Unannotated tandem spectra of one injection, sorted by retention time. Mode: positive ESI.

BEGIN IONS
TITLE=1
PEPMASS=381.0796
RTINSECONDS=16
203.0521 100
381.0774 21
200.0427 16
191.0405 7
147.0743 5
173.0299 5
155.0296 4
130.0497 4
204.0553 4
170.0339 4
187.0447 4
127.0373 4
161.0273 4
85.0286 4
140.0252 4
145.0492 3
231.0371 3
183.0473 3
182.0326 3
END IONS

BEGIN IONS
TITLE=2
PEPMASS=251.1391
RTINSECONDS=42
163.0385 100
135.0423 35
145.0281 13
164.0413 10
117.0308 8
133.0134 5
161.0094 5
89.0391 4
END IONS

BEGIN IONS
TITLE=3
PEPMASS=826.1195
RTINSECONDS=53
622.0292 100
188.0703 27
623.0313 16
205.0968 11
END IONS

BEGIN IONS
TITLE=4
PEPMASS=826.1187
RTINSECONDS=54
622.0294 100
188.0704 26
205.0975 13
623.0308 13
189.0740 4
END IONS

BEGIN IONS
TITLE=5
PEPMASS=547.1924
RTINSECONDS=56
188.0707 100
205.0973 26
365.0860 22
146.0597 17
189.0732 14
159.0909 6
366.0861 6
147.0644 6
206.1004 4
144.0796 4
118.0668 3
END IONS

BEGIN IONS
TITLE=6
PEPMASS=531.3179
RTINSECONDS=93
222.1123 100
293.1862 85
531.3204 71
294.1869 18
223.1170 17
529.1869 10
177.0580 5
368.2760 5
123.0410 4
END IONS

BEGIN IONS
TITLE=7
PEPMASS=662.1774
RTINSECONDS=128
307.0794 100
377.0844 61
185.0419 24
378.0869 13
308.0806 12
163.0399 8
309.0812 3
215.0464 3
379.0992 3
145.0279 3
END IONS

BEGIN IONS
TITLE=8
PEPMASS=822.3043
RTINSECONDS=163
177.0543 100
822.2993 22
142.0853 21
498.1967 15
435.1878 14
411.1612 14
178.0573 13
203.0527 13
160.0978 12
145.0272 11
644.0030 8
321.0899 7
145.0499 6
433.1429 5
339.1052 5
322.1493 4
END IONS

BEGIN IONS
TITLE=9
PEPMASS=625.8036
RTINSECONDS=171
623.0302 100
622.0283 58
624.0338 18
540.0048 11
498.3034 11
357.1776 8
541.0084 7
379.0976 7
558.0153 6
306.1786 5
244.1299 4
385.2209 4
477.9922 4
478.9920 4
559.0186 4
475.9954 3
331.9534 3
393.9697 3
499.3089 3
END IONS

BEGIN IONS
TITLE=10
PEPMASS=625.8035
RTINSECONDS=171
623.0321 100
622.0291 55
624.0322 17
540.0079 11
498.3039 10
541.0055 9
379.1016 9
357.1776 8
477.9932 6
244.1288 5
475.9941 4
385.2186 4
306.1777 4
499.3064 4
393.9693 4
558.0154 3
470.3087 3
END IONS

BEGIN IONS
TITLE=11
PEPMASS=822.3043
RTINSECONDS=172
177.0544 100
339.1064 16
178.0566 13
321.0959 10
145.0285 10
498.1980 9
160.0964 9
142.0865 7
822.3043 7
340.1104 3
END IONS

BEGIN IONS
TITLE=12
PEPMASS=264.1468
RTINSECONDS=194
250.0620 100
205.0650 97
233.0600 90
222.0666 77
237.0906 72
201.0541 69
249.0546 50
221.0585 40
98.0606 39
194.0716 39
137.0580 36
186.0319 34
234.0659 33
177.0669 25
251.0671 23
72.0818 22
223.0724 22
261.0538 22
119.0489 19
173.0602 19
204.0577 18
189.0564 18
147.0466 18
235.0723 16
239.0705 16
206.0675 16
150.0653 15
207.0724 14
146.0343 14
262.0609 14
158.0363 13
176.0607 13
247.0765 13
161.0602 12
206.1172 12
END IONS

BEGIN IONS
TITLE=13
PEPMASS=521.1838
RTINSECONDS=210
477.1953 100
521.1844 89
435.1824 31
478.1973 20
273.1300 8
436.1841 7
389.1065 6
479.1991 5
501.1848 4
459.1844 4
519.2404 3
519.2065 3
END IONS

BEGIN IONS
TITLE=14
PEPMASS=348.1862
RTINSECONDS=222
123.0437 100
222.1118 70
303.0506 29
293.1868 22
165.0533 11
223.1146 9
124.0471 8
112.1122 7
304.0553 6
137.0562 5
341.0004 4
202.1098 4
294.1832 4
129.1369 3
145.0512 3
216.1266 3
END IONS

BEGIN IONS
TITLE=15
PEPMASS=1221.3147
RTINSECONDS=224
303.0503 100
304.0536 16
465.1026 15
466.1063 4
129.0547 3
END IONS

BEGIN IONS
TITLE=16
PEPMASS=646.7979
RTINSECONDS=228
457.2055 100
457.7067 46
526.7543 44
135.0797 43
512.2423 31
149.0957 29
527.2582 26
556.7662 26
273.2213 25
542.2521 23
145.0496 20
412.3184 20
557.2687 19
255.2101 19
443.3154 17
458.2092 17
574.3715 15
512.7445 15
435.2736 12
605.3713 12
542.7540 11
575.3763 11
527.7567 10
161.1310 9
127.0375 8
163.0577 8
547.7615 8
518.2405 8
557.7687 7
513.2436 7
115.0382 7
430.3315 6
606.3679 6
548.2611 6
395.2953 6
610.3909 6
END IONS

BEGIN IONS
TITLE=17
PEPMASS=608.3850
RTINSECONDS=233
592.3843 100
593.3863 29
255.2106 18
435.2743 12
303.0482 8
594.3879 6
273.2209 5
161.1319 4
156.1015 4
256.2132 3
END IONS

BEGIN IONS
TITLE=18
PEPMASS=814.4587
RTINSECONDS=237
812.4426 100
752.4217 83
753.4250 36
814.4561 34
590.3686 22
572.3578 21
754.4330 20
632.3794 13
574.3732 9
591.3722 9
543.3322 8
573.3613 8
755.4404 7
253.1948 6
650.3896 6
633.3810 5
435.2740 5
255.2109 5
605.3671 5
592.3818 4
634.3928 4
135.0804 4
575.3749 3
END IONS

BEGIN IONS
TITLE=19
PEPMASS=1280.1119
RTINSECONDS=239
1270.6063 100
1271.6096 68
1272.6119 29
1210.5861 21
1211.5895 14
1273.6161 9
1212.5927 5
1090.5439 4
1030.5212 4
END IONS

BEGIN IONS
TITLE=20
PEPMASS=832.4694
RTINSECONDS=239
814.4593 100
754.4366 89
815.4631 54
755.4399 44
592.3844 29
574.3728 24
634.3975 17
816.4666 15
756.4432 12
545.3485 10
575.3795 10
593.3871 10
435.2708 8
652.4048 7
255.2124 7
635.3976 6
653.4052 3
546.3457 3
796.4501 3
END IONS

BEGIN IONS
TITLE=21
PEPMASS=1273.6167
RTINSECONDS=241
1270.6078 100
1271.6110 71
1210.5865 27
1211.5897 17
1273.6165 8
1212.5928 7
1030.5225 5
1090.5433 5
1048.5334 4
END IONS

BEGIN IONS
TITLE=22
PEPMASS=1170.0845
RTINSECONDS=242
1050.5471 100
1051.5511 57
1032.5372 54
1033.5366 33
1052.5514 18
432.3470 17
273.2208 16
163.0607 13
255.2103 10
1034.5388 9
145.0499 9
414.3356 7
594.4003 6
295.1021 6
1053.5573 6
325.1130 5
433.3510 5
415.3236 4
397.3109 4
435.2751 4
133.0501 4
1090.5494 4
1048.5350 4
1030.5261 3
1035.5475 3
END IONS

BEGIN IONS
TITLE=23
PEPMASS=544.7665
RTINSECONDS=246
535.7609 100
536.2626 68
457.2062 52
457.7076 25
536.7642 22
430.3328 19
448.3422 12
255.2104 12
161.1319 10
458.2084 8
145.0491 8
544.7655 7
431.3347 7
273.2215 6
85.0287 5
127.0392 5
449.3469 5
527.2603 4
526.7529 4
537.2665 4
115.0398 4
435.2741 4
512.2402 3
527.7597 3
END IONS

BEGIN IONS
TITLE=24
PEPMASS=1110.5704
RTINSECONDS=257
1092.5585 100
1032.5382 73
1093.5609 62
1033.5413 43
636.4102 28
1094.5629 18
576.3889 16
1034.5454 12
637.4153 9
163.0598 6
577.3928 6
474.3568 5
1095.5677 5
273.2206 4
145.0491 4
255.2104 4
149.0958 4
414.3367 4
1035.5444 3
END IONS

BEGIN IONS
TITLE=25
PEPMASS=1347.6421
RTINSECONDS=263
417.3365 100
415.3206 34
399.3263 33
273.2207 31
413.3052 29
579.3898 27
418.3396 25
414.3083 13
580.3927 11
295.1015 11
381.3142 10
711.4347 9
416.3250 9
549.3795 9
400.3281 8
597.3995 8
163.0596 7
325.1117 7
575.3611 7
274.2241 6
577.3724 6
255.2109 5
271.2035 5
145.0487 5
435.2734 4
561.3776 4
435.3462 4
712.4354 4
419.3435 4
550.3797 3
729.4444 3
598.4030 3
END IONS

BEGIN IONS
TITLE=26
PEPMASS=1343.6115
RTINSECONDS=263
415.3209 100
417.3360 55
416.3244 26
413.3056 24
273.2202 19
577.3723 14
579.3892 14
399.3265 14
418.3401 14
295.1017 11
163.0593 8
325.1134 7
414.3084 6
711.4323 5
381.3159 5
575.3574 4
578.3762 4
549.3809 4
145.0487 4
580.3918 4
274.2240 3
400.3302 3
255.2105 3
597.4012 3
739.4265 3
END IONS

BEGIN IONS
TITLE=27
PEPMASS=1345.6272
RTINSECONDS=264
415.3209 100
416.3243 29
577.3735 16
417.3335 10
295.1022 7
578.3772 5
401.3416 5
163.0601 4
325.1129 4
419.3514 3
273.2215 3
END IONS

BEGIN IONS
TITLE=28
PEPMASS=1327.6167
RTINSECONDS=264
415.3208 100
417.3356 42
416.3244 28
577.3735 16
579.3892 14
295.1027 13
163.0598 11
418.3388 11
397.3095 8
325.1133 8
399.3259 6
145.0490 6
578.3758 6
709.4138 5
181.1221 5
580.3908 5
259.0808 4
133.0485 3
END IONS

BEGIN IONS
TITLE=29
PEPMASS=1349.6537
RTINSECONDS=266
415.3207 100
416.3238 34
401.3405 29
417.3332 25
419.3512 19
295.1025 17
577.3729 14
163.0588 13
273.2202 12
383.3325 12
402.3448 10
579.3865 8
437.3628 8
325.1133 7
599.4140 7
145.0474 6
563.3980 6
578.3795 6
418.3413 5
580.3923 5
133.0489 4
581.3997 4
420.3571 4
99.0807 4
564.3988 3
115.0383 3
END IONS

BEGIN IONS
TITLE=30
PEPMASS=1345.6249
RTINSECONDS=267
415.3210 100
416.3235 32
417.3346 22
295.1014 15
577.3730 14
401.3415 12
163.0591 10
273.2185 8
579.3786 7
325.1077 6
419.3507 6
578.3796 6
145.0490 6
418.3376 6
563.3917 5
402.3451 4
163.0398 4
580.3875 3
420.3495 3
599.4157 3
115.0370 3
END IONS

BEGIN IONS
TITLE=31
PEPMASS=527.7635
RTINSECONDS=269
527.7635 100
414.3362 10
457.2047 5
161.1330 4
461.7467 4
145.0493 3
255.2123 2
84.0787 2
430.3316 2
127.0369 2
163.0593 2
159.1157 2
415.3441 2
447.2494 2
273.2227 2
446.7409 2
431.3401 1
457.7023 1
115.0400 1
189.1626 1
85.0291 1
462.2483 1
506.7431 1
479.1348 1
140.1104 1
END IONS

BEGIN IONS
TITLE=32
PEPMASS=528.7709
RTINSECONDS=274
528.7717 100
457.2070 16
519.7686 13
161.1314 10
147.1171 9
520.2658 8
416.3511 7
145.0487 6
179.0356 5
119.0867 5
165.0934 5
299.0943 5
END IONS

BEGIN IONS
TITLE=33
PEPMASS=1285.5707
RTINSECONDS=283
163.0598 100
325.1126 58
295.1001 50
145.0494 36
445.2912 27
484.3053 24
273.2199 23
133.0465 22
211.0949 18
502.3192 13
505.3207 11
241.0701 11
427.2817 11
589.3297 10
193.0816 10
115.0404 10
247.2044 10
590.3431 9
607.3552 9
326.1128 8
454.2939 7
274.2263 7
355.1399 7
296.1040 6
424.2780 6
259.0756 6
649.3636 6
485.2957 6
457.1560 6
289.0926 5
664.3637 5
END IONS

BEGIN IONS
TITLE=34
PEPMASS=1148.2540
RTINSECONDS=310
1145.4996 100
1146.5034 51
116.0703 33
86.0974 15
229.1558 12
221.1257 9
136.0773 8
1134.7405 7
143.1161 6
1134.4976 6
1126.9890 6
251.1385 5
1134.9839 5
187.1436 4
1145.6200 4
1134.2220 4
1126.7233 4
1127.2251 3
133.0612 3
1143.9752 3
221.0873 3
261.1271 3
END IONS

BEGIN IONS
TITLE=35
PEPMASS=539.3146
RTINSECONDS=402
146.9813 100
337.2742 89
483.2485 72
338.2759 15
484.2522 11
86.0969 10
164.9922 6
240.0979 6
104.1082 5
359.2530 5
539.3118 5
END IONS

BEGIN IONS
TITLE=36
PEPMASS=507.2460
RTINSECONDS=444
507.2465 100
170.9779 35
124.9372 13
227.0039 10
461.2078 9
325.2135 6
479.2155 4
462.2164 4
END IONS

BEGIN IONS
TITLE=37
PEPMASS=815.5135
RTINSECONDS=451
815.5135 100
507.2472 2
END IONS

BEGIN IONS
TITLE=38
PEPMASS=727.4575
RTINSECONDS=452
727.4588 100
END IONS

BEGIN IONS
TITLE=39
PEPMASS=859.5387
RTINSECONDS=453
859.5402 100
507.2485 4
END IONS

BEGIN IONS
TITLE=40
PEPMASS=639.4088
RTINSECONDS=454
639.4084 100
184.0756 2
507.2572 1
553.2942 1
END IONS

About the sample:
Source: Solanum lycopersicum
MS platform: maXis
Sample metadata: time: day 4; method: C18 reverse phase, positive ESI, maXis Impact; strain: cherry tomato; material: tomato fruit; extract: ethanol-water (19:1); treatment: fresh; setting: Grocery Store; organic: yes
Dataset: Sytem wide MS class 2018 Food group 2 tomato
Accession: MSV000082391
